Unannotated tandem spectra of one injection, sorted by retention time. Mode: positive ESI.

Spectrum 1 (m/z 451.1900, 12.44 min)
strong (>30%): 117.0096 118.0128 147.0199 243.0168 245.0214
medium (5-30%): 119.0135 148.0232 149.0247 149.0347 155.0094 165.0303 244.0204 363.0997 419.1625

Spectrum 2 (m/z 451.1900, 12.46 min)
strong (>30%): 242.9761 243.9497 244.9622 419.1440
medium (5-30%): 147.0089 147.9492 314.3249 433.2974
weak (<5%): 165.0464 212.9298 363.1676 395.1747 417.2134 418.2729

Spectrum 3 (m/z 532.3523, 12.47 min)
strong (>30%): 375.1704 431.2328
medium (5-30%): 487.2950
weak (<5%): 319.1086 532.3522

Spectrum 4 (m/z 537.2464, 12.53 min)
strong (>30%): 149.0441 281.0499 282.0501 299.0603 300.0606 416.0355 419.8508
medium (5-30%): 150.0431 167.0548 344.9737 345.9753 360.0273 415.0345 478.8631

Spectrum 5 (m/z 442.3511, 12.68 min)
strong (>30%): 239.1772 383.2688 397.2561
medium (5-30%): 144.9925 221.2260 242.1762 245.2341 263.2137 270.2157 271.1663 365.3450 379.3631 424.3031 425.2895

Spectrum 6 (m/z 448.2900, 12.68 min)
strong (>30%): 403.1836
medium (5-30%): 242.9199 329.1538 417.1613
weak (<5%): 147.0307 361.1851 385.2375 392.0820 401.9678 403.9418 431.1117 432.1202

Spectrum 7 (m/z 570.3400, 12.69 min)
strong (>30%): 104.1067 184.0725 185.0762
medium (5-30%): 105.1100 124.9994 167.9788 186.0769 509.2015
weak (<5%): 124.9372 185.9898 227.1994 512.1079 552.3353

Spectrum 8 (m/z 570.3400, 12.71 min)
strong (>30%): 552.3317
medium (5-30%): 184.0009 509.2043 553.3912
weak (<5%): 184.9828 185.9889 385.2269 507.4037 512.1412 525.2833

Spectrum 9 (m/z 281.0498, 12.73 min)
strong (>30%): 263.2302
medium (5-30%): 155.1699 207.1498 221.2057 223.2686 235.2987 245.2470 264.1961
weak (<5%): 123.1406 138.9108 193.2466 220.1768 239.2773 262.2469

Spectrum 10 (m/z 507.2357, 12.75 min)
strong (>30%): 273.2426 274.2502
medium (5-30%): 185.0403 275.2608 320.2729 374.4080 409.1896 419.3799 420.2726 447.2430 449.1994 488.3821 489.3932 490.3522

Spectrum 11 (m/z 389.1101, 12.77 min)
strong (>30%): 332.2164 333.2207 344.2858 371.2394
medium (5-30%): 167.0190 199.1346 215.1765 269.3002 271.1776 288.3222 297.2157 326.2669 347.1410 372.3262

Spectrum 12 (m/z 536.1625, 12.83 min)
strong (>30%): 149.0443 281.0502 299.0607 415.0352
medium (5-30%): 167.0548 184.0724 221.0833 223.0627 239.0936 326.9641 341.0169 344.9750 359.0272
weak (<5%): 225.0422

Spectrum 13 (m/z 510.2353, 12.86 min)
strong (>30%): 331.1293 387.1919 433.1522 465.1782
medium (5-30%): 184.0725 369.1815 377.0900 409.1165
weak (<5%): 104.1067 447.1676

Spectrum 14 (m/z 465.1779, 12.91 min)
strong (>30%): 387.1935 433.1635
medium (5-30%): 409.1100 448.2352
weak (<5%): 255.1583 331.1373 377.1318 420.4538 433.9909 447.3418

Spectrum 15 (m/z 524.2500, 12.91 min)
strong (>30%): 164.0074 361.2719 383.2537 481.2299
medium (5-30%): 106.0495 120.9656 184.0723 339.2877
weak (<5%): 104.1068 145.9971 195.0028 203.1780 269.2256 463.2167

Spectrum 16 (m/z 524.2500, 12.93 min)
strong (>30%): 339.2867 479.2663 481.2698 506.2910
medium (5-30%): 163.9683 383.2811 419.3167
weak (<5%): 183.9380 401.3529 461.4986 463.2700 466.2641 482.2580 507.4367

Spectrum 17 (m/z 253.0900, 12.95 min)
strong (>30%): 210.9889 235.2489
medium (5-30%): 169.1548 193.1315 194.9907 197.1758 207.2470
weak (<5%): 123.0813 135.1744 141.1169 175.0736 179.2261 195.9585 211.8841

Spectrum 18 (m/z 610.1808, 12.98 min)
strong (>30%): 285.0081 355.0681
medium (5-30%): 149.0442 184.0724 221.0832 239.0936 281.0500 299.0604 400.9827 415.0348 418.9940
weak (<5%): 167.0544 266.9971 344.9742

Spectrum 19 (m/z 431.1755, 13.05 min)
strong (>30%): 271.1603 318.9532 320.8831 335.1548 375.0834
medium (5-30%): 215.0675 241.2137 243.0548 279.0433 342.9953
weak (<5%): 223.0300 237.1628 353.2213 413.3712

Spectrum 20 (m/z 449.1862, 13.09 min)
strong (>30%): 117.0096 147.0199 243.0166
medium (5-30%): 109.1004 118.0131 148.0232 149.0351 165.0303 166.0346 179.0464 213.0072 244.0204 362.1012 418.1612

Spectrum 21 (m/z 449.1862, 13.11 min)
strong (>30%): 242.9490 244.0302 405.2639 418.2249 432.1598
medium (5-30%): 146.9612 279.1426 313.2179 329.2805 330.1413 387.2365 390.3185 393.4685 433.2814

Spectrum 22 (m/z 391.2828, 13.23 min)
strong (>30%): 113.0604 148.9472 279.1075
medium (5-30%): 166.9520 260.9626 373.3562
weak (<5%): 277.9907 328.2319 331.0977 346.2204 374.2557

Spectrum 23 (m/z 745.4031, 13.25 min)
strong (>30%): 601.3778 603.3707
medium (5-30%): 201.1134 297.2799 599.3972 713.5569
weak (<5%): 197.1720 242.1973 361.2526 504.4192 539.3117 567.3275 647.6503 670.5088

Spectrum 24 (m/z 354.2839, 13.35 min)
strong (>30%): 103.0611 175.0376 337.2109
medium (5-30%): 266.9899 336.3039
weak (<5%): 309.2829

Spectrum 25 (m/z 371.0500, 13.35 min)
strong (>30%): 195.0349
medium (5-30%): 116.9675 268.9484 285.0083 310.9954 329.0059 355.0682 371.0530
weak (<5%): 159.0140 192.8965 301.1208 353.0421

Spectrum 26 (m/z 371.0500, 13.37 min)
strong (>30%): 328.9300 355.0299
medium (5-30%): 128.9442 146.9956 195.0020 241.1384 259.0950 352.9672
weak (<5%): 294.9762 301.0223 310.9693 325.3817

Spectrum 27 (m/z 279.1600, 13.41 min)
strong (>30%): 205.0182 261.2151
medium (5-30%): 148.9983 166.9991 243.2386
weak (<5%): 219.2324 221.2143 223.0789 237.9362 262.2553

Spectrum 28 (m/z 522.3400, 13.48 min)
strong (>30%): 503.3975 504.3507
medium (5-30%): 184.0154 185.0036
weak (<5%): 185.9905 502.4652 505.3138

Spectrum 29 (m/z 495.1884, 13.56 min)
strong (>30%): 439.1385 477.3585
medium (5-30%): 183.9836 369.1826 449.3615 476.3277
weak (<5%): 440.1994 450.3048

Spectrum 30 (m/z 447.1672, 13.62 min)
strong (>30%): 335.1140 391.0890
medium (5-30%): 215.1245 222.9597 241.0987 258.9311 271.1438 279.0574 289.1588 431.0639 447.1732
weak (<5%): 141.1429 159.0306 176.9715

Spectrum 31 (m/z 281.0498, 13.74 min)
strong (>30%): 245.2647 263.2328
medium (5-30%): 123.0662 235.2369 264.3291
weak (<5%): 125.0696 149.1958 169.1464 179.1860 207.2285 211.2194 223.1612 246.2198 253.2599

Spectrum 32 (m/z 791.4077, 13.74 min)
strong (>30%): 116.0702 199.1431 200.1466 201.1588 202.1624 343.2325 344.2357
medium (5-30%): 117.0735 130.0856 159.1121 184.0724 197.1273 646.3054
weak (<5%): 268.2001

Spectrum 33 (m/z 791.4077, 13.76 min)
strong (>30%): 199.0678 343.1552 344.1786 607.5680 717.3738
medium (5-30%): 200.0808 201.0927 202.1290 606.6011 646.4144 648.3646 651.6132 716.4756 774.4149

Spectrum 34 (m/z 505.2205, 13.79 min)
strong (>30%): 155.0096 365.2676
medium (5-30%): 100.1115 102.9219 168.8930 215.1444 232.1840 233.1897 273.2263 334.0807 445.4637

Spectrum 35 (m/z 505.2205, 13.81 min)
strong (>30%): 365.2407 419.3257 461.3186 488.3492 489.2665
medium (5-30%): 265.2691 273.2259 274.2409 341.2285 365.9666 443.2822 463.3584 487.5771 489.9038

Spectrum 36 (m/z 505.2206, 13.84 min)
strong (>30%): 487.3753 488.3856
medium (5-30%): 273.2922 362.3729 364.4034 445.3416 486.3263 489.1608
weak (<5%): 334.7209 363.2549 442.2430 459.7812 460.4269 474.9305

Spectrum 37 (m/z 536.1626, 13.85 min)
strong (>30%): 149.0441 281.0498 299.0603 415.0346
medium (5-30%): 104.1066 167.0546 184.0723 221.0830 223.0621 239.0938 326.9638 341.0163 344.9745 359.0265

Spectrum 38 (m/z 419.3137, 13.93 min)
strong (>30%): 127.0635 275.1309 293.1149 401.3720
medium (5-30%): 148.9644 265.2686 273.8065 326.7232 356.2340 360.9986 374.2640 383.1765 402.2762 410.9860

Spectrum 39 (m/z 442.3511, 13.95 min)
strong (>30%): 397.2968
medium (5-30%): 239.1934 242.2144 270.3330 271.1135 379.3932 424.3254 425.2826 433.4887
weak (<5%): 271.7797 316.2718 383.2574 398.0460 410.3203

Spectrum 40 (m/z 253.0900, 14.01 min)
strong (>30%): 194.9927 210.9071 235.1224
medium (5-30%): 123.1669 176.9420 179.2018 193.0844 197.1608 207.1968 217.1268 236.0286
weak (<5%): 139.1216 141.0331 169.0300

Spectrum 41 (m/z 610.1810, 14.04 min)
strong (>30%): 355.0685
medium (5-30%): 149.0442 184.0724 221.0833 239.0940 281.0499 285.0085 299.0606 400.9835 415.0355 418.9933
weak (<5%): 167.0547 266.9977 344.9761

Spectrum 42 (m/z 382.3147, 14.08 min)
strong (>30%): 103.0514 175.0800
medium (5-30%): 322.1371 337.2861 346.2229 364.1604 365.2712
weak (<5%): 284.3345 319.2803 321.3271 324.2575 326.2867 338.1237 347.2920

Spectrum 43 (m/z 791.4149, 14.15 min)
strong (>30%): 343.2103 606.5691 716.3845
medium (5-30%): 199.0473 201.0389 605.5579 645.2938 647.3885 773.5210
weak (<5%): 344.0019 574.3278 690.4419 717.3503 774.6511

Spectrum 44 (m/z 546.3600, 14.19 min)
strong (>30%): 183.9819 528.3560 529.3776
medium (5-30%): 441.3093 485.2198
weak (<5%): 184.8629 361.3127 459.2524

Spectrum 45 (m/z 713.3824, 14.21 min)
strong (>30%): 201.0678 569.2476 571.3264
medium (5-30%): 197.0513 297.2314 567.2508 615.6506 695.3878
weak (<5%): 198.9887 242.2469 555.3242 638.4824 654.9822 669.3834

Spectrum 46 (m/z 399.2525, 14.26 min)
strong (>30%): 299.1658
medium (5-30%): 199.0188 255.1591 273.1719 381.2923
weak (<5%): 129.0660 339.3021

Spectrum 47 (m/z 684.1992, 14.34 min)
strong (>30%): 221.0834 341.0164 355.0681 359.0270 429.0870
medium (5-30%): 149.0442 184.0723 225.0418 239.0937 281.0490 285.0090 299.0602 400.9832 418.9951

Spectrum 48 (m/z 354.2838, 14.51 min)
strong (>30%): 103.0195 175.0245 337.2295
medium (5-30%): 309.1534 336.2428
weak (<5%): 319.3480

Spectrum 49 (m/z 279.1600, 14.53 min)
strong (>30%): 205.0438
medium (5-30%): 149.0706 167.0927 243.2701 261.2140
weak (<5%): 165.1599 219.0671 221.1659 223.2308 233.1095 234.1894 235.0517 237.1622 262.2468

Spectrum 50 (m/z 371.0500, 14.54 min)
strong (>30%): 195.0351
medium (5-30%): 116.9676 268.9485 310.9956 329.0062
weak (<5%): 118.9833 159.0140 192.8965 353.0425 371.0531

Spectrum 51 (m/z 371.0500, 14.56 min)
strong (>30%): 128.9436 146.9849 241.1613 259.1212 328.9722 353.1765 354.9953
medium (5-30%): 195.0230 295.0224 311.0380 325.3534 326.2632 335.2122 352.4024

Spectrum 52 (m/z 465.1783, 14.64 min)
strong (>30%): 387.1604 433.1578
medium (5-30%): 409.1115
weak (<5%): 331.1228 377.0855 387.7898 434.0832 447.2731

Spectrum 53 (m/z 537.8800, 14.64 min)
strong (>30%): 149.0443 281.0499 282.0504 283.0478 299.0608 300.0612 301.0576 416.0352 417.0333 419.8501 478.8640
medium (5-30%): 151.0412 322.9136 346.9720

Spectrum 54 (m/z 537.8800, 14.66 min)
strong (>30%): 505.1065 520.0878 521.1204
medium (5-30%): 280.9948 281.9941 282.9966 493.3744 504.0521
weak (<5%): 477.8036 478.7200 492.2507

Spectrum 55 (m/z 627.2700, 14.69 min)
strong (>30%): 387.1916 433.1521 465.1777
medium (5-30%): 331.1292 341.3029 377.0927 409.1165
weak (<5%): 178.9325 184.0731 201.9872 255.2199 369.1840 462.1267 617.9420

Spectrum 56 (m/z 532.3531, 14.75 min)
strong (>30%): 375.1704 431.2327
medium (5-30%): 487.2950
weak (<5%): 100.1117 319.1080 472.8739 532.3494

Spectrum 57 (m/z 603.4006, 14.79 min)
strong (>30%): 518.3041 532.1497 545.3487
medium (5-30%): 526.4442 532.8547
weak (<5%): 504.0588 505.3701 585.4531

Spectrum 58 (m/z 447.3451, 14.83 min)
strong (>30%): 141.0613 289.0615 307.1946 429.3268 431.0479
medium (5-30%): 148.9791 183.1931 293.0588 335.2266 353.2218 387.2785 391.2030 412.4121
weak (<5%): 402.1148

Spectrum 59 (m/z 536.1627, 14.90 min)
strong (>30%): 149.0441 281.0497 299.0603 415.0346
medium (5-30%): 167.0545 221.0829 223.0623 239.0937 341.0161 344.9745 359.0268
weak (<5%): 147.0651 225.0419 326.9646

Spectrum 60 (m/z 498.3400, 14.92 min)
strong (>30%): 184.0723 185.0760 186.0767
weak (<5%): 104.1065 480.3332 498.3427

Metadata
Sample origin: Mus musculus
Instrument: LTQ Orbitrap Velos
Study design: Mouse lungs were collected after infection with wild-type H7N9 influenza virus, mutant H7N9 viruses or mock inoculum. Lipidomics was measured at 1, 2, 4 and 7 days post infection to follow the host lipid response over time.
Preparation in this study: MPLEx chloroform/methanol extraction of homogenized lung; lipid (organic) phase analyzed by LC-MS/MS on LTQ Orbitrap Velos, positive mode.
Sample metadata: material: lung; method: lipidomics LC-MS/MS positive mode, LTQ Orbitrap Velos; time: 1 days
Study: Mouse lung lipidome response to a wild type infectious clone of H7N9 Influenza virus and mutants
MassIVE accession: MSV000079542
